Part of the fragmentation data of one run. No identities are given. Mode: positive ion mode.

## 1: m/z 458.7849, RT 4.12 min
# tall (above 30% of base peak)
110.071; 229.155; 347.181; 365.193
# medium (5-30%)
70.067; 138.066; 178.133; 223.154; 230.157; 233.141; 251.150; 261.133; 330.157; 337.199; 348.171; 366.191; 392.227; 450.282

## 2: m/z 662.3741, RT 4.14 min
# tall (above 30% of base peak)
245.113
# medium (5-30%)
197.128; 246.114; 296.194; 297.190; 298.176; 342.182; 369.252; 397.244; 427.276; 455.265; 468.316; 496.314; 497.317; 555.326; 583.326; 584.327; 593.369

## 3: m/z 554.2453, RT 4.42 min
# tall (above 30% of base peak)
554.245
# medium (5-30%)
536.236
# short (below 5%)
484.251; 537.246

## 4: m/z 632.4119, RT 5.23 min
# tall (above 30% of base peak)
355.263; 465.252
# medium (5-30%)
337.253; 356.267; 373.273; 374.278; 447.243; 448.246; 466.254; 483.265
# short (below 5%)
213.163; 247.169; 261.183; 357.271; 428.270; 429.235; 431.276; 467.257

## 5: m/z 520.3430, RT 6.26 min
# tall (above 30% of base peak)
184.073
# medium (5-30%)
104.107; 431.239; 520.338

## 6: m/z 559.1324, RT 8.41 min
# tall (above 30% of base peak)
559.132
# medium (5-30%)
184.888

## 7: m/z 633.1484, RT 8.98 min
# tall (above 30% of base peak)
633.148
# medium (5-30%)
300.061
# short (below 5%)
357.076

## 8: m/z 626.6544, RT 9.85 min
# tall (above 30% of base peak)
623.033; 624.034
# medium (5-30%)
190.901; 476.994; 541.010; 542.010; 559.024; 625.035
# short (below 5%)
191.900; 289.941; 290.950; 331.949; 414.979; 415.982; 455.988; 477.991; 478.994; 560.017

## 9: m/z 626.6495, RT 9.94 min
# tall (above 30% of base peak)
623.031; 624.034
# medium (5-30%)
190.901; 478.996; 541.012; 542.015; 559.022; 625.037
# short (below 5%)
284.817; 289.942; 331.952; 413.976; 415.973; 475.994; 476.998; 477.991; 540.008; 622.031

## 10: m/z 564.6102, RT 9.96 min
# tall (above 30% of base peak)
564.608
# medium (5-30%)
282.282; 310.311; 312.325
# short (below 5%)
311.318

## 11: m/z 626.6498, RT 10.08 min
# tall (above 30% of base peak)
623.031; 624.032
# medium (5-30%)
190.901; 540.010; 541.008; 542.009; 625.037
# short (below 5%)
309.956; 393.971; 416.976; 456.993; 457.987; 475.996; 477.001; 477.996; 478.990; 559.021; 622.028

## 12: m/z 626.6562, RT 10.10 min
# tall (above 30% of base peak)
623.032; 624.033
# medium (5-30%)
190.904; 476.996; 477.994; 478.988; 541.004; 542.014; 622.029; 625.036
# short (below 5%)
332.955; 393.975; 394.979; 414.978; 415.973; 475.993; 540.008; 559.021

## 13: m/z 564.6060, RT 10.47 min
# tall (above 30% of base peak)
564.608
# short (below 5%)
282.276; 312.324

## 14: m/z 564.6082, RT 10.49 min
# tall (above 30% of base peak)
564.610
# medium (5-30%)
312.325
# short (below 5%)
313.333

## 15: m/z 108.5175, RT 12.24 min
# tall (above 30% of base peak)
57.937; 90.946; 97.008; 99.947; 101.947
# medium (5-30%)
102.952; 106.016

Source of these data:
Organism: Homo sapiens
Acquired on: impact
Treatment: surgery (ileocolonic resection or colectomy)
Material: feces
Clinical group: ulcerative colitis
Study: SEED Grants - IBD Fecal
Accession: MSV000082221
